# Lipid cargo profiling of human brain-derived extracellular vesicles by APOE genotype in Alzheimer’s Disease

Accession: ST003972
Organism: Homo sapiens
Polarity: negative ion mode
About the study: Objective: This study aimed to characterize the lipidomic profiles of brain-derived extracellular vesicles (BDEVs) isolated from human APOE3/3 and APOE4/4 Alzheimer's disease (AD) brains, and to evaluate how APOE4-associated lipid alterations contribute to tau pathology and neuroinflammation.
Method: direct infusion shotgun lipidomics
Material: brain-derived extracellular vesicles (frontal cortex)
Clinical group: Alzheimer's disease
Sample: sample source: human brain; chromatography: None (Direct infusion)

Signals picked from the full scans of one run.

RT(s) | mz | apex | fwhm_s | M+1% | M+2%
137 | 986.936 | 5.8e4 | 5 | - | -
137 | 653.302 | 5.0e4 | 3 | - | -
137 | 745.523 | 5.9e4 | 9 | - | -
138 | 817.505 | 5.5e4 | 7 | - | -
138 | 811.569 | 4.3e4 | 5 | - | -
139 | 742.941 | 6.6e4 | 8 | - | -
139 | 805.543 | 4.6e4 | 5 | - | -
139 | 763.570 | 5.1e4 | 5 | - | -
140 | 648.390 | 6.4e4 | 7 | - | -
140 | 744.955 | 5.9e4 | 7 | - | -
140 | 756.519 | 5.7e4 | 3 | - | -
140 | 819.616 | 4.8e4 | 4 | - | -
140 | 728.514 | 6.0e4 | 7 | - | -
141 | 821.517 | 6.5e4 | 9 | - | -
141 | 779.521 | 6.5e4 | 12 | - | -
141 | 793.559 | 6.3e4 | 11 | - | -
141 | 828.537 | 6.2e4 | 13 | - | -
141 | 769.519 | 5.6e4 | 8 | - | -
141 | 809.532 | 5.5e4 | 11 | - | -
141 | 587.319 | 5.2e4 | 4 | - | -
141 | 632.492 | 6.4e4 | 2 | - | -
141 | 682.574 | 6.4e4 | 4 | - | -
141 | 877.509 | 6.3e4 | 5 | - | -
141 | 698.472 | 6.1e4 | 4 | - | -
141 | 710.973 | 5.8e4 | 8 | - | -
141 | 676.384 | 5.5e4 | 6 | - | -
141 | 772.536 | 5.3e4 | 5 | - | -
141 | 697.610 | 5.3e4 | 7 | - | -
141 | 707.539 | 5.3e4 | 5 | - | -
141 | 763.525 | 5.3e4 | 7 | - | -
141 | 807.552 | 5.2e4 | 4 | - | -
141 | 915.644 | 4.9e4 | 4 | - | -
141 | 660.554 | 4.8e4 | 3 | - | -
142 | 678.435 | 6.4e4 | 3 | - | -
142 | 799.532 | 5.9e4 | 4 | - | -
142 | 883.518 | 5.6e4 | 5 | - | -
142 | 762.506 | 5.5e4 | 6 | - | -
142 | 874.609 | 6.3e4 | 20 | - | -
142 | 559.954 | 5.4e4 | 5 | - | -
144 | 692.943 | 6.4e4 | 4 | - | -
144 | 765.553 | 6.3e4 | 4 | - | -
146 | 707.539 | 5.9e4 | 5 | - | -
147 | 601.461 | 6.4e4 | 30 | - | -
148 | 585.435 | 6.7e4 | 4 | - | -
148 | 821.857 | 6.4e4 | 6 | - | -
148 | 819.615 | 5.9e4 | 11 | - | -
148 | 580.363 | 5.4e4 | 4 | - | -
148 | 726.947 | 4.9e4 | 11 | - | -
148 | 828.576 | 4.8e4 | 3 | - | -
148 | 892.646 | 6.4e4 | 5 | - | -
148 | 752.535 | 6.1e4 | 9 | - | -
148 | 930.500 | 5.7e4 | 8 | - | -
148 | 664.347 | 5.5e4 | 7 | - | -
148 | 773.554 | 5.2e4 | 3 | - | -
148 | 718.540 | 5.1e4 | 5 | - | -
149 | 868.607 | 6.4e4 | 12 | - | -
149 | 720.860 | 6.0e4 | 19 | - | -
149 | 817.505 | 5.3e4 | 5 | - | -
150 | 729.564 | 6.1e4 | 12 | - | -
150 | 674.368 | 6.5e4 | 6 | - | -
150 | 718.394 | 6.3e4 | 4 | - | -
150 | 696.374 | 6.2e4 | 5 | - | -
150 | 853.847 | 5.9e4 | 16 | - | -
150 | 821.517 | 5.5e4 | 6 | - | -
150 | 901.628 | 5.4e4 | 5 | - | -
151 | 584.518 | 6.7e4 | 12 | - | -
151 | 609.950 | 5.8e4 | 8 | - | -
152 | 758.492 | 6.1e4 | 9 | - | -
152 | 707.540 | 4.7e4 | 3 | - | -
153 | 813.513 | 5.5e4 | 9 | - | -
153 | 868.607 | 5.7e4 | 3 | - | -
154 | 781.538 | 6.3e4 | 4 | - | -
154 | 696.374 | 6.1e4 | 7 | - | -
154 | 697.611 | 5.5e4 | 7 | - | -
155 | 890.533 | 5.1e4 | 4 | - | -
155 | 853.509 | 5.5e4 | 6 | - | -
155 | 901.628 | 5.2e4 | 3 | - | -
155 | 632.492 | 4.9e4 | 12 | - | -
156 | 871.535 | 4.6e4 | 6 | - | -
157 | 937.942 | 4.6e4 | 5 | - | -
158 | 559.953 | 6.4e4 | 10 | - | -
158 | 741.992 | 5.5e4 | 10 | - | -
158 | 763.510 | 5.2e4 | 4 | - | -
158 | 915.644 | 6.5e4 | 12 | - | -
158 | 824.473 | 5.1e4 | 7 | - | -
159 | 785.518 | 6.1e4 | 4 | - | -
159 | 782.498 | 5.6e4 | 4 | - | -
159 | 975.835 | 5.3e4 | 5 | - | -
159 | 606.378 | 5.2e4 | 5 | - | -
159 | 805.544 | 5.1e4 | 5 | - | -
159 | 874.609 | 5.3e4 | 5 | - | -
159 | 769.519 | 5.3e4 | 5 | - | -
159 | 868.608 | 4.3e4 | 3 | - | -
160 | 697.610 | 4.8e4 | 5 | - | -
161 | 787.856 | 5.9e4 | 6 | - | -
161 | 807.552 | 5.5e4 | 14 | - | -
161 | 720.860 | 6.7e4 | 27 | - | -
161 | 819.536 | 6.7e4 | 14 | - | -
161 | 936.843 | 6.4e4 | 8 | - | -
161 | 676.384 | 6.3e4 | 8 | - | -
